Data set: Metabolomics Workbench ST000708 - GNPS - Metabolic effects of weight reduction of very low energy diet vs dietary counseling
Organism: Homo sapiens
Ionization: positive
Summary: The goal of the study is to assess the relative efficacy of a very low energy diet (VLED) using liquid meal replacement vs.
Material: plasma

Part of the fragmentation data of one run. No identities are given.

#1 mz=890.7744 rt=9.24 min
[261.220]=6.5 [573.485]=16.0 [575.495]=3.4 [577.517]=13.6 [591.487]=3.6 [592.500]=2.3 [599.501]=18.4 [601.516]=4.0 [603.524]=2.3 [837.730]=5.5 [855.738]=100.0 [890.771]=64.3

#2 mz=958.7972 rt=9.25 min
[88.112]=0.9 [89.113]=1.0 [301.142]=0.6 [439.350]=0.7 [577.489]=0.6 [577.521]=3.8 [579.524]=2.9 [599.493]=2.5 [601.513]=0.6 [603.526]=6.2 [604.532]=1.7 [605.504]=0.7 [605.552]=9.1 [606.545]=1.1 [613.487]=1.3 [623.491]=1.8 [631.481]=2.9 [639.498]=3.2 [641.490]=2.2 [641.522]=2.0 [641.544]=1.9 [659.527]=9.1 [667.524]=0.7 [680.599]=2.2 [680.620]=0.7 [821.475]=0.8 [825.724]=0.8 [853.746]=2.1 [905.752]=1.8 [905.764]=1.1 [905.779]=1.7 [923.750]=3.8 [923.779]=0.9 [941.778]=1.4 [955.711]=0.8 [958.803]=100.0

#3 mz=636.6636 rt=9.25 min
[268.297]=14.4 [282.271]=0.7 [282.314]=4.5 [286.304]=2.9 [300.313]=0.6 [354.378]=2.8 [354.387]=0.6 [368.386]=5.7 [618.647]=27.7 [634.621]=1.1 [636.662]=100.0

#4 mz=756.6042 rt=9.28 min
[184.074]=4.1 [337.239]=15.4 [355.246]=1.0 [397.291]=1.7 [416.311]=1.5 [523.476]=0.5 [525.465]=0.5 [603.544]=0.8 [696.583]=25.0 [756.603]=100.0

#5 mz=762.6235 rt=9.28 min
[184.072]=10.5 [263.235]=3.1 [463.375]=24.3 [465.390]=82.9 [467.407]=4.5 [489.393]=10.4 [491.407]=80.8 [493.431]=2.5 [517.423]=8.7 [519.437]=31.4 [521.454]=6.6 [545.454]=24.2 [547.469]=25.4 [549.495]=2.1 [573.484]=63.5 [575.501]=16.5 [579.524]=2.6 [601.519]=19.5 [680.616]=100.0 [702.593]=6.1 [727.626]=2.4 [745.626]=15.5 [760.237]=4.3

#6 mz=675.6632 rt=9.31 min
[360.350]=14.0 [640.626]=100.0 [675.657]=11.6

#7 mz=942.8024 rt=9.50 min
[577.518]=8.1 [578.523]=5.3 [579.530]=3.6 [603.535]=6.5 [604.535]=5.7 [605.548]=5.9 [623.496]=5.2 [625.516]=10.1 [627.525]=5.2 [651.535]=3.0 [907.762]=100.0 [942.801]=93.3

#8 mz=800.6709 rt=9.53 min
[161.129]=2.0 [184.074]=2.1 [372.346]=1.0 [479.416]=5.2 [501.391]=6.6 [520.509]=1.6 [527.409]=15.4 [544.508]=1.4 [563.526]=1.5 [577.518]=44.0 [599.491]=3.6 [783.642]=4.0 [798.161]=1.2 [800.668]=100.0

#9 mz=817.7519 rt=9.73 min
[243.210]=3.3 [261.221]=9.3 [262.223]=4.6 [285.241]=2.9 [311.256]=3.1 [494.429]=2.8 [496.446]=2.8 [517.425]=10.7 [518.425]=20.0 [519.438]=22.8 [520.442]=41.5 [521.454]=60.3 [522.458]=100.0 [543.434]=24.7 [544.441]=44.0 [545.456]=31.5 [546.457]=65.3 [547.469]=9.5 [548.472]=22.3 [549.488]=4.0 [550.491]=7.4 [571.470]=22.2 [572.472]=58.0 [573.483]=24.2 [574.489]=53.3 [575.495]=6.6 [576.504]=19.2 [578.522]=6.1 [599.502]=7.1 [600.500]=25.2 [601.520]=7.7 [602.518]=25.7 [782.669]=16.9 [800.683]=73.5 [815.102]=5.2

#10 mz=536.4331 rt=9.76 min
[92.057]=2.7 [105.069]=1.8 [119.089]=3.7 [133.107]=4.6 [143.089]=1.4 [145.098]=6.2 [147.063]=8.3 [157.097]=2.9 [159.113]=3.6 [161.129]=2.9 [163.149]=2.9 [169.099]=5.6 [171.112]=5.2 [185.133]=3.1 [207.110]=3.3 [223.064]=2.6 [233.152]=3.5 [235.150]=4.4 [255.206]=1.8 [281.051]=26.9 [281.080]=1.9 [291.203]=2.9 [341.026]=4.2 [364.213]=3.3 [399.311]=8.0 [415.039]=1.7 [420.229]=4.7 [444.374]=16.9 [467.369]=1.9 [467.391]=6.8 [476.281]=1.2 [476.321]=1.2 [503.094]=2.6 [503.116]=4.5 [519.118]=2.6 [536.437]=100.0

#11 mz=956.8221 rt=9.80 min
[88.113]=5.3 [610.474]=1.6 [611.496]=1.0 [619.557]=1.0 [798.656]=3.5 [798.683]=1.2 [871.667]=4.5 [871.707]=2.9 [873.672]=1.1 [874.693]=41.8 [874.756]=2.9 [898.668]=4.9 [898.695]=3.8 [898.724]=1.3 [921.776]=1.3 [924.718]=1.0 [939.750]=0.8 [947.684]=1.0 [956.817]=100.0

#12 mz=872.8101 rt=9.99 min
[261.219]=2.6 [263.235]=3.3 [264.239]=2.3 [571.468]=4.5 [572.472]=14.5 [573.482]=45.0 [574.488]=85.4 [575.492]=100.0 [576.504]=21.7 [577.508]=26.3 [578.520]=2.7 [597.485]=2.0 [598.488]=8.0 [599.497]=27.1 [600.504]=62.6 [601.508]=78.8 [602.520]=2.1 [603.523]=2.9 [837.720]=10.6 [855.730]=86.9 [869.963]=5.7

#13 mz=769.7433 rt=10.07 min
[467.407]=2.5 [468.412]=3.9 [495.440]=56.7 [496.443]=100.0 [523.472]=39.2 [524.475]=84.0 [551.502]=13.0 [552.505]=41.6 [580.539]=4.2

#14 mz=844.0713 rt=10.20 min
[264.270]=41.6 [549.495]=100.0 [573.486]=46.0 [573.508]=46.0

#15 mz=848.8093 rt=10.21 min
[313.272]=2.4 [547.470]=3.0 [548.475]=7.1 [549.486]=75.7 [550.491]=22.4 [551.497]=37.4 [552.505]=12.6 [553.509]=14.2 [573.487]=10.3 [574.490]=34.6 [575.499]=100.0 [576.505]=18.1 [577.514]=64.9 [578.520]=2.9 [579.523]=4.2 [602.521]=4.8 [603.530]=18.1 [813.719]=5.3 [831.735]=18.7 [846.053]=3.1

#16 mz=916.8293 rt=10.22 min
[88.113]=12.1 [262.254]=0.7 [575.504]=0.8 [577.512]=0.9 [601.524]=1.2 [603.535]=4.0 [605.548]=26.1 [612.598]=0.6 [612.889]=0.6 [615.499]=1.6 [617.516]=1.0 [636.622]=0.6 [856.751]=0.6 [877.728]=2.8 [899.772]=4.9 [916.823]=100.0

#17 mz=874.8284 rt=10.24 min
[245.226]=2.1 [261.221]=4.8 [262.224]=3.7 [263.235]=5.6 [264.240]=3.1 [265.249]=2.9 [313.272]=3.8 [314.276]=2.9 [339.287]=2.9 [549.485]=3.9 [550.488]=4.6 [551.493]=4.4 [573.485]=13.7 [574.489]=39.9 [575.497]=85.5 [576.504]=78.4 [577.509]=97.0 [578.520]=35.3 [579.523]=39.2 [599.501]=24.8 [600.504]=73.4 [601.509]=100.0 [602.521]=16.5 [603.526]=32.3 [605.538]=2.4 [839.736]=15.8 [856.746]=2.1 [857.745]=91.9 [871.982]=8.0

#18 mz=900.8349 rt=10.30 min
[339.286]=3.1 [550.489]=3.9 [551.493]=3.9 [575.500]=12.8 [576.504]=16.3 [577.510]=23.5 [578.520]=16.2 [579.522]=17.2 [598.490]=3.2 [599.499]=12.5 [600.504]=26.9 [601.513]=100.0 [602.519]=26.5 [603.527]=69.8 [604.535]=12.2 [605.537]=15.0 [625.516]=6.0 [626.519]=21.7 [627.525]=36.3 [628.534]=3.7 [629.540]=7.4 [865.750]=10.0 [883.763]=69.2 [897.915]=4.6

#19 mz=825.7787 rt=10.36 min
[523.470]=5.8 [524.471]=22.6 [525.479]=30.8 [526.480]=26.1 [549.487]=7.9 [550.485]=46.9 [551.492]=87.3 [552.497]=100.0 [553.507]=25.2 [554.508]=21.5 [577.528]=3.3 [578.518]=12.1 [579.521]=25.7 [580.528]=33.2 [823.132]=2.4

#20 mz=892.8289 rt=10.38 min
[60.083]=0.5 [88.113]=12.5 [323.103]=1.2 [550.490]=2.4 [551.498]=0.8 [552.519]=2.1 [575.503]=1.6 [576.503]=2.2 [577.518]=13.0 [579.532]=2.4 [579.556]=0.6 [592.529]=1.0 [593.527]=0.9 [594.519]=0.6 [595.566]=1.2 [601.514]=1.6 [603.523]=0.7 [605.543]=0.9 [614.610]=1.4 [619.508]=1.0 [619.523]=0.8 [827.625]=0.6 [827.647]=0.6 [827.667]=1.5 [827.701]=0.8 [832.735]=2.7 [845.668]=0.5 [857.710]=2.0 [874.845]=0.5 [875.757]=2.6 [890.828]=0.7 [892.823]=100.0

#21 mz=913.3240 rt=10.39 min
[589.509]=0.7 [590.522]=0.6 [607.850]=2.0 [608.857]=24.7 [609.864]=30.6 [610.868]=24.0 [611.876]=16.4 [612.883]=8.7 [613.527]=0.7 [613.893]=3.6 [614.524]=1.0 [614.894]=0.6 [615.535]=0.7 [616.532]=0.7 [625.525]=1.1 [628.538]=0.8 [639.536]=0.7 [894.861]=0.6 [895.866]=1.6 [896.769]=2.6 [913.317]=100.0

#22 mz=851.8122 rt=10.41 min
[549.481]=2.3 [550.485]=10.6 [551.497]=33.9 [552.504]=55.8 [553.509]=25.7 [554.512]=19.0 [575.505]=5.1 [576.503]=23.7 [577.512]=73.2 [578.517]=100.0 [579.521]=12.5 [580.528]=12.3 [606.543]=2.7 [834.758]=2.3 [849.054]=2.3

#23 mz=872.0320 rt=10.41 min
[257.258]=10.7 [263.257]=27.1 [264.255]=27.1 [264.275]=10.8 [551.491]=7.8 [551.526]=31.3 [552.485]=23.5 [552.528]=39.2 [554.523]=39.3 [571.477]=23.9 [573.476]=8.0 [574.476]=71.9 [575.504]=100.0 [576.510]=16.0 [577.491]=60.1 [577.522]=64.1 [578.501]=40.1 [578.528]=36.1 [578.547]=24.1 [579.532]=24.1 [589.469]=36.4 [589.528]=24.3 [598.466]=16.3 [598.504]=40.8 [601.491]=77.7 [601.523]=45.0 [615.499]=8.3 [615.541]=24.8 [615.622]=8.3 [854.740]=39.0

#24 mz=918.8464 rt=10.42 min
[88.113]=2.7 [612.884]=9.2 [613.890]=100.0 [614.895]=67.1 [615.898]=4.5 [918.851]=21.1

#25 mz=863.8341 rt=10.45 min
[265.252]=2.6 [549.485]=3.6 [550.490]=6.7 [563.501]=66.5 [564.505]=100.0 [565.517]=11.2 [566.520]=21.0 [575.502]=16.0 [576.505]=31.2 [577.517]=32.8 [578.520]=59.9 [589.517]=44.4 [590.520]=80.0 [591.532]=8.9 [592.535]=18.9 [603.533]=20.4 [604.536]=46.1 [846.757]=11.4 [861.032]=4.4

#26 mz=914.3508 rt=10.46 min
[577.519]=2.6 [591.530]=3.1 [592.539]=5.1 [593.534]=2.8 [599.503]=3.2 [601.519]=7.4 [603.530]=4.6 [608.859]=8.4 [609.865]=90.1 [610.872]=100.0 [611.877]=78.8 [612.881]=44.8 [613.886]=15.7 [614.890]=2.1 [615.533]=4.4 [627.531]=5.4 [883.773]=3.0 [895.870]=3.2 [896.867]=2.3 [897.789]=5.1

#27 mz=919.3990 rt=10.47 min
[612.883]=3.1 [613.888]=52.7 [614.893]=100.0 [615.895]=6.2

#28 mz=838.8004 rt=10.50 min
[523.470]=21.4 [524.472]=2.4 [525.475]=2.8 [537.482]=11.7 [538.487]=20.5 [539.494]=17.7 [550.486]=5.6 [551.498]=31.2 [552.507]=13.6 [553.511]=16.6 [563.502]=10.9 [564.503]=33.9 [565.514]=100.0 [566.524]=3.5 [567.514]=2.9 [577.510]=3.8 [578.518]=15.1 [579.524]=21.2 [581.543]=2.3 [592.529]=2.3 [593.546]=16.6 [761.488]=2.0 [821.764]=2.8

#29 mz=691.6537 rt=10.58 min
[135.116]=2.2 [147.117]=3.2 [161.132]=3.6 [243.209]=2.4 [369.351]=80.0 [370.354]=100.0 [674.591]=2.7

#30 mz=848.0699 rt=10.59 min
[239.233]=10.6 [549.467]=5.4 [550.492]=34.9 [551.504]=37.6 [552.505]=5.4 [574.503]=38.4 [575.497]=100.0 [576.487]=16.5 [576.506]=5.5 [577.522]=90.7

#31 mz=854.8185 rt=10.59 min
[525.484]=2.1 [551.497]=6.6 [552.507]=23.1 [553.506]=50.2 [554.511]=60.6 [555.519]=34.8 [577.513]=4.4 [578.519]=25.3 [579.521]=78.4 [580.528]=100.0 [581.531]=83.5 [582.527]=2.0 [582.548]=3.4 [608.561]=4.4 [609.565]=2.4 [837.756]=2.3

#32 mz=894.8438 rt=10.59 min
[88.112]=16.6 [467.368]=2.1 [551.495]=6.9 [552.505]=2.3 [577.496]=1.6 [577.526]=6.5 [578.523]=7.0 [580.512]=3.1 [594.557]=4.0 [595.555]=7.1 [607.549]=4.0 [614.618]=1.2 [620.552]=2.4 [855.711]=2.9 [855.738]=7.6 [877.752]=16.4 [894.839]=100.0

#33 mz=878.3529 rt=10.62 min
[265.251]=2.2 [575.498]=5.9 [576.503]=15.2 [577.514]=53.6 [578.519]=100.0 [579.522]=69.6 [580.535]=12.5 [581.537]=8.6 [603.531]=27.6 [604.534]=75.6 [605.538]=56.0 [606.547]=2.7 [607.551]=2.6 [860.775]=2.1 [861.778]=6.0 [875.998]=2.6

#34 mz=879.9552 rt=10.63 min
[550.487]=2.6 [576.501]=7.3 [577.512]=25.2 [578.519]=64.2 [579.523]=100.0 [580.527]=87.6 [581.538]=10.9 [582.541]=8.7 [603.532]=6.7 [604.534]=33.7 [605.539]=69.6 [606.543]=70.9 [607.555]=3.0 [608.559]=3.4 [862.777]=8.3 [876.994]=3.0

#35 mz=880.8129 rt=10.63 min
[550.491]=0.6 [551.491]=0.7 [576.503]=0.6 [577.513]=3.3 [578.517]=10.2 [579.521]=17.8 [580.527]=21.8 [581.532]=15.8 [582.545]=2.2 [583.545]=1.3 [604.536]=3.1 [605.539]=9.9 [606.543]=15.9 [607.547]=14.6 [608.563]=0.7 [863.787]=1.4 [878.005]=0.6 [880.811]=100.0

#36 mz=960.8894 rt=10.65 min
[88.114]=5.9 [102.129]=14.5 [575.502]=1.0 [577.517]=1.7 [601.520]=2.8 [603.534]=3.5 [605.551]=2.6 [629.551]=2.7 [885.770]=1.0 [902.822]=1.7 [925.791]=2.9 [943.793]=1.1 [957.830]=1.2 [960.889]=100.0

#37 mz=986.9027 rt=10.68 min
[60.083]=0.6 [88.113]=2.5 [100.115]=1.3 [101.115]=0.8 [102.129]=13.2 [577.505]=0.6 [603.517]=0.9 [703.557]=0.8 [885.800]=1.2 [986.908]=100.0

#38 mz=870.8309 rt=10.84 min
[568.524]=1.4 [573.493]=1.2 [575.484]=0.9 [579.526]=1.3 [580.531]=11.3 [581.538]=28.2 [582.541]=40.4 [583.544]=23.0 [596.553]=1.6 [597.563]=1.9 [599.487]=0.8 [853.722]=2.2 [870.822]=100.0

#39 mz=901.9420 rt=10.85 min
[135.114]=3.3 [331.286]=3.5 [552.513]=16.8 [577.488]=10.3 [577.516]=5.7 [577.535]=10.3 [578.494]=4.6 [578.520]=29.8 [578.568]=9.2 [597.854]=4.7 [600.490]=9.3 [600.526]=7.0 [601.523]=50.4 [602.518]=100.0 [602.576]=9.4 [603.506]=4.7 [603.532]=16.4 [603.560]=7.0 [604.509]=4.7 [604.537]=45.7 [604.569]=3.5 [627.530]=4.8 [627.556]=10.7 [628.526]=25.1 [883.764]=71.4 [883.838]=5.7 [884.737]=11.3 [884.782]=19.2 [884.796]=2.8 [884.832]=17.0

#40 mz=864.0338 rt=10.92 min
[369.347]=8.6 [563.539]=39.8 [563.592]=7.2 [564.543]=94.5 [566.521]=3.8 [566.569]=5.6 [577.513]=8.3 [577.541]=2.2 [578.510]=23.3 [578.532]=7.7 [579.519]=3.8 [588.676]=5.7 [589.546]=51.6 [589.614]=3.2 [590.556]=100.0 [591.571]=6.4 [592.576]=7.0 [604.543]=3.2 [846.740]=2.3 [846.797]=47.7
